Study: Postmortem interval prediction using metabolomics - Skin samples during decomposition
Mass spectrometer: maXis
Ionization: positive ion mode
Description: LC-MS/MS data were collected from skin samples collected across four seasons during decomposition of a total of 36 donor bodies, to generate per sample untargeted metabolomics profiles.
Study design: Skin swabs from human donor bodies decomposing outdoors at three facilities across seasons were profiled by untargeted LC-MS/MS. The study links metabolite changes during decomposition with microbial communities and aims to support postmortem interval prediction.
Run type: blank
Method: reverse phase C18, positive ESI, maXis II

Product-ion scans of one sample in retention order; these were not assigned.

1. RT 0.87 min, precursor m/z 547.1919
mz,intensity
233.0768,20
337.0198,5
337.1047,100
338.1071,17

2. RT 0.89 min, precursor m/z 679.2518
mz,intensity
337.0346,6
337.1050,57
338.1069,14
365.1339,100
366.1396,22
367.1433,5

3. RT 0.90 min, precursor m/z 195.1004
mz,intensity
151.1024,8
172.0741,8
177.0938,6
178.1745,11
189.0334,8
192.0032,6
195.0977,100

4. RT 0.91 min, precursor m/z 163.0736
mz,intensity
91.0433,26
92.0615,31
98.9876,5
104.9830,22
105.0010,28
105.0316,100
105.0718,17
105.0994,11
127.0654,31
145.9337,24

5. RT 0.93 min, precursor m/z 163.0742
mz,intensity
105.0328,25
163.0739,100

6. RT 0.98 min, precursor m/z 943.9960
mz,intensity
320.8863,3
325.1619,6
337.0928,6
395.8719,5
433.8987,5
433.9417,7
437.0748,3
552.3381,4
638.9577,2
652.9023,2
663.3951,4
717.1424,3
748.9592,3
753.8771,3
754.7637,5
756.7850,4
825.9129,4
943.9876,100

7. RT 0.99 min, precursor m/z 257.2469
mz,intensity
95.0894,15
101.0581,12
123.0417,19
133.0699,11
145.1220,14
159.1183,15
163.0726,37
167.0341,10
167.1489,16
215.0265,12
221.0957,20
223.1026,9
230.0532,15
239.1246,21
247.0730,14
248.9627,7
257.2471,100

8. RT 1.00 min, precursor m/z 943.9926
mz,intensity
195.0553,2
196.8531,2
197.0543,2
238.9618,2
269.0027,6
338.0516,2
338.1068,3
342.9723,6
391.0879,3
411.1833,5
414.9773,3
483.9480,4
500.0121,4
506.0993,3
597.3307,3
673.3098,1
690.1230,2
731.1697,3
756.4521,3
789.9678,3
901.7264,2
928.6717,2
940.8396,3
941.2892,3
943.9870,100

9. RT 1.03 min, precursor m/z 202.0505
mz,intensity
164.1539,100
167.0750,63
167.0980,74

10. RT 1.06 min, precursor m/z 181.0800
mz,intensity
113.9653,12
125.0583,24
141.9490,22
145.1830,7
159.9643,22
165.0931,23
181.0825,100

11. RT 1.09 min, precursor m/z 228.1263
mz,intensity
103.0616,31
109.0890,26
112.0244,9
116.9920,5
149.0353,22
149.0597,40
150.0699,18
153.0233,20
193.1418,12
196.9734,16
211.0548,15
211.0992,100
211.2442,7

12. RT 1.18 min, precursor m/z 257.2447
mz,intensity
105.0155,23
105.0325,12
112.1221,16
163.0564,10
163.0756,57
189.0985,26
197.1175,13
205.0382,16
215.0043,8
238.2136,16
239.0787,10
239.1044,18
239.1300,41
257.2430,100

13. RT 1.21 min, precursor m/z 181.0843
mz,intensity
85.1025,27
107.0849,51
149.9037,58
159.9485,100
179.1145,53

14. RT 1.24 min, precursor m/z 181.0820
mz,intensity
105.0344,11
131.9448,9
135.1101,9
159.9690,8
162.9339,9
163.1089,7
173.0427,15
181.0832,100

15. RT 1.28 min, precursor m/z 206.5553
mz,intensity
91.0643,4
105.0288,100
156.0776,18
171.1314,26
175.0463,24
179.1053,11
187.0210,11
195.0561,22
195.9902,21

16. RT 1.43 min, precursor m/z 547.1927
mz,intensity
233.0744,10
337.1027,100
338.1085,22

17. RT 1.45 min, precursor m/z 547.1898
mz,intensity
233.0782,15
337.1029,100
338.1062,20
339.1053,7

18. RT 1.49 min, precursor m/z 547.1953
mz,intensity
233.0742,19
336.9773,4
337.1049,100
338.1064,23
339.0954,4

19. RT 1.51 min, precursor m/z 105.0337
mz,intensity
95.0501,6
105.0360,100

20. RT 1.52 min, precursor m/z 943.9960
mz,intensity
247.9291,3
250.9025,4
306.8571,6
337.1235,5
339.2039,4
427.8570,3
442.7935,6
443.9973,4
535.1480,3
545.9586,4
564.1078,4
580.9152,4
591.3238,2
636.2937,6
657.7524,3
663.3544,5
733.3578,3
789.9174,6
868.1382,4
902.0547,3
937.7293,3
941.4837,4
943.9967,100

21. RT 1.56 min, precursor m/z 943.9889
mz,intensity
181.0153,8
417.0471,3
454.9455,9
505.1567,3
545.9614,8
565.9796,5
635.1325,4
635.3635,5
635.5092,6
638.5449,2
640.9753,4
657.7405,3
678.8890,7
678.9686,4
744.5338,7
829.2162,6
842.8940,2
943.9969,100

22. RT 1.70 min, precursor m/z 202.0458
mz,intensity
97.0505,68
109.1005,70
183.0374,88
183.0965,48
187.1073,100

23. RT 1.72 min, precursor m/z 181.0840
mz,intensity
111.0819,30
137.0627,27
141.9237,5
141.9594,9
149.1346,22
157.9743,26
159.9779,26
181.0838,100

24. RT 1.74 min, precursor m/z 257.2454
mz,intensity
163.0514,6
163.0743,24
164.1540,13
187.1613,26
187.1736,25
215.0243,20
221.0467,24
227.1346,11
229.0128,19
234.9142,20
239.1269,19
246.0192,24
247.0813,18
249.0877,24
257.2446,100

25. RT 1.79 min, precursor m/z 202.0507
mz,intensity
98.9745,16
101.0553,20
106.0417,17
141.0600,15
162.0340,30
178.9986,9
185.0399,5
186.1007,15
202.0496,100

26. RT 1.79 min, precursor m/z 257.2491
mz,intensity
93.0653,17
163.0375,15
163.0612,13
163.0862,7
164.0527,13
197.0172,17
220.1896,14
238.2209,18
239.1236,24
257.2527,100

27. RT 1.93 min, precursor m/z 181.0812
mz,intensity
113.9552,57
137.0888,78
140.9282,42
141.9513,100
159.9618,48
159.9839,16

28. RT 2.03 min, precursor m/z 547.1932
mz,intensity
233.0788,10
337.1053,100
338.0740,7
338.1085,15

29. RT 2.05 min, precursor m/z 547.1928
mz,intensity
233.0758,18
337.1029,100
338.0972,18

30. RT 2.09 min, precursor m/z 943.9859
mz,intensity
286.0392,4
330.9746,4
337.1025,9
341.0141,4
351.9961,4
408.9618,11
529.0017,10
642.2141,6
663.3581,7
663.4587,4
665.3522,9
677.8901,8
677.9717,8
700.9365,4
701.1901,5
762.9109,7
771.3914,7
789.9422,4
902.0379,2
943.9777,100

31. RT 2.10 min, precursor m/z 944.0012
mz,intensity
233.0673,7
313.3728,3
365.1364,6
415.0810,7
453.2946,1
481.0384,3
493.0714,5
545.9755,4
546.9642,4
553.0804,4
557.0286,3
589.8821,5
591.0308,4
633.2933,7
769.8887,5
790.0064,5
901.9673,4
922.5253,2
937.4808,2
941.0063,5
943.9963,100

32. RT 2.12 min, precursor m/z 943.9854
mz,intensity
233.0844,5
245.0008,6
337.0928,3
339.2150,5
356.7368,2
377.8828,3
411.0069,3
421.0078,4
424.4866,4
451.5042,6
509.9204,7
523.1643,5
563.2833,5
632.9825,3
663.3741,7
664.3288,4
677.9792,4
694.8547,7
712.7861,3
732.0894,4
902.0134,3
941.2314,4
943.9879,100

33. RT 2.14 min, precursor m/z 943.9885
mz,intensity
114.0631,16
137.1657,11
244.2104,12
317.0453,26
337.1057,100
453.9248,36
482.3402,52
545.9366,27
545.9722,15
602.2862,34
602.8832,29
610.8870,48
646.9373,14
661.0914,21
663.2707,35
663.3688,29
734.9821,18
789.9904,38
866.5491,16
901.9552,16
902.0483,48
902.9520,26
926.8605,16
928.3477,11

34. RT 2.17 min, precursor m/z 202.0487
mz,intensity
175.0067,15
178.9935,20
182.9301,10
202.0508,100

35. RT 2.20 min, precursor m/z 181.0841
mz,intensity
100.9298,27
121.8635,7
137.1287,21
181.0824,100

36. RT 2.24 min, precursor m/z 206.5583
mz,intensity
105.0329,100
106.0339,15
182.9742,13
189.1108,28
190.1192,19

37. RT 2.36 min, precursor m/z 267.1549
mz,intensity
93.0669,79
105.0362,40
125.0826,39
154.0289,32
155.1073,58
207.1383,61
209.1283,61
223.0287,76
239.1466,100
248.2444,57
249.1085,32
249.1452,61
249.2219,36
261.0958,63
263.0629,35
265.2683,56

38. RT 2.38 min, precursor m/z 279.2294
mz,intensity
124.0878,100
141.1248,85
156.0081,58
185.1571,43
186.0372,68
204.0293,54
204.0469,74
205.0545,79
205.0929,51
213.1123,86
232.0496,67
247.0800,49
251.0761,43
263.2433,67

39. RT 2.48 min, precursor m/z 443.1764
mz,intensity
132.1028,9
233.0236,7
233.0756,100
234.0521,7
234.0823,18
253.0156,13
261.0976,7
268.0106,9
383.0713,6
389.1552,9
404.1557,7
405.9908,8
418.1117,6
423.1776,6
441.0450,7

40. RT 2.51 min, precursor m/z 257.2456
mz,intensity
87.0428,100
105.0223,39
149.1154,91
149.1404,56
163.0816,100
215.1780,68
240.2369,61
250.9199,51
250.9401,75

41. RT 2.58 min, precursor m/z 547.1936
mz,intensity
233.0788,17
337.1034,100
338.1096,17

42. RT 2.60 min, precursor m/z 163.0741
mz,intensity
105.0352,37
144.1144,10
163.0717,100

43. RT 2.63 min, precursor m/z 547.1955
mz,intensity
233.0739,13
337.0288,4
337.1021,100
338.1069,20
339.1047,6

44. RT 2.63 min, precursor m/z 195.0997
mz,intensity
119.0896,22
195.0967,100

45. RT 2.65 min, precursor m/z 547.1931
mz,intensity
233.0762,14
337.0515,10
337.1002,100
338.1092,20

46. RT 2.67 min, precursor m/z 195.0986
mz,intensity
100.0658,22
177.0440,96
179.0924,100

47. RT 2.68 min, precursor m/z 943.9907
mz,intensity
285.7688,3
290.8947,4
328.9168,5
337.1026,4
339.3712,3
339.9316,5
349.9847,5
365.1292,6
367.0325,3
384.9637,3
507.4937,5
509.8965,6
524.8232,5
546.9672,2
587.9191,4
628.9171,5
677.8821,3
678.9791,6
714.3610,3
854.2903,2
883.0324,4
896.4190,3
902.0063,4
925.0104,3
936.4625,3
940.8688,7
941.0137,8
943.9922,100

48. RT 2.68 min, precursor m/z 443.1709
mz,intensity
215.0113,9
217.0876,8
226.1328,6
232.9294,9
233.0790,100
234.0810,15
245.0066,9
247.0676,6
247.8648,7
253.0275,10
283.2499,11
315.1024,8
337.1033,6
353.1973,9
387.4149,10
441.3280,7

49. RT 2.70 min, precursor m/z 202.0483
mz,intensity
95.0775,19
183.1001,18
183.1434,7
184.1690,14
202.0494,100

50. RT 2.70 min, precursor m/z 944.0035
mz,intensity
306.8620,6
397.8793,3
429.8217,5
447.0534,6
458.1963,2
483.0283,4
507.4754,4
560.0495,3
571.0524,4
633.2994,2
659.8188,1
663.3312,4
663.3760,4
664.3688,7
678.6245,6
789.9637,5
799.2308,2
804.0856,2
902.9625,4
929.6952,1
944.0047,100

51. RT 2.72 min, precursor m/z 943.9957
mz,intensity
168.9762,6
233.0915,8
300.0576,4
329.0161,4
337.2078,6
351.0946,5
359.9044,3
361.9592,4
365.0814,10
365.2899,4
422.1138,5
424.4612,4
451.8519,5
480.4171,8
519.0970,7
533.1152,8
635.3018,4
657.8031,3
663.3311,9
742.9805,4
761.2528,4
771.0018,6
855.4058,4
865.8803,4
900.9619,3
902.0185,7
932.9876,3
943.9861,100
